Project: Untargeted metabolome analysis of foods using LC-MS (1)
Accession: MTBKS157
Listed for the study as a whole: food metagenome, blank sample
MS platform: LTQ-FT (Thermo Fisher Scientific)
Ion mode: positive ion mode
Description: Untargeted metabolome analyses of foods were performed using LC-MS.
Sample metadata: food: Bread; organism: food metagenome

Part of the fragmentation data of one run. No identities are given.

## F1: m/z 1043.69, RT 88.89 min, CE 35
mz,abundance
502.720,15.2
503.561,36.7
504.483,20.9
505.500,25.4
506.569,3.7
520.560,45.3
521.523,96.5
522.425,100.0
523.418,67.5
524.398,32.9
535.451,3.3
536.375,13.2
537.914,2.4
624.665,6.2
625.526,17.4
626.421,5.7
627.536,2.9
983.797,3.0
984.555,4.1

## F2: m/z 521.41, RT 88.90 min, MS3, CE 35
mz,abundance
183.930,23.2
184.998,4.0
444.583,3.4
503.461,100.0

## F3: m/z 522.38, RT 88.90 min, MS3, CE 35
mz,abundance
184.127,15.1
184.977,4.1
258.441,2.1
502.554,5.2
504.424,100.0

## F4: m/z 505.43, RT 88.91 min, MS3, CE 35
mz,abundance
165.101,3.1
310.334,2.2
319.218,2.1
445.258,32.3
446.362,100.0

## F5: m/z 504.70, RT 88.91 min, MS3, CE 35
mz,abundance
162.841,4.0
251.059,2.4
444.255,4.3
445.509,35.3
446.361,100.0

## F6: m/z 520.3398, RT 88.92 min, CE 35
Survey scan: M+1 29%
mz,abundance
184.054,18.9
502.451,100.0
503.388,26.4

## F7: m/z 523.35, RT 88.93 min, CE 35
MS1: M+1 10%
mz,abundance
184.034,9.9
185.066,6.1
186.065,4.6
502.753,2.3
503.547,11.0
504.580,35.5
505.526,100.0

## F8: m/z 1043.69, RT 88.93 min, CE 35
mz,abundance
502.358,20.0
503.437,13.1
504.573,38.5
505.448,16.9
506.321,10.2
520.385,37.1
521.498,86.8
522.469,100.0
523.382,59.8
524.397,27.6
534.904,3.6
535.729,4.4
536.516,6.3
537.310,2.9
624.209,9.6
625.415,7.8
626.473,2.7
627.353,4.0
866.393,2.8
984.810,2.5

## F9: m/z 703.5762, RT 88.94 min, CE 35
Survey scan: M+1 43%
mz,abundance
365.453,13.9
442.941,9.4
563.386,12.1
626.550,38.0
685.611,86.4
686.552,100.0

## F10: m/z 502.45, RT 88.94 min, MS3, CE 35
mz,abundance
163.009,2.9
307.295,2.1
443.261,100.0
444.228,12.2

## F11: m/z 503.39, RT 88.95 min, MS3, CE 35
mz,abundance
308.449,2.3
443.304,22.3
444.368,100.0

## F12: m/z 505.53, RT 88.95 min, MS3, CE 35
mz,abundance
162.839,2.8
172.786,4.1
183.157,3.5
247.419,2.3
264.134,2.1
322.134,2.5
445.356,32.3
446.293,100.0
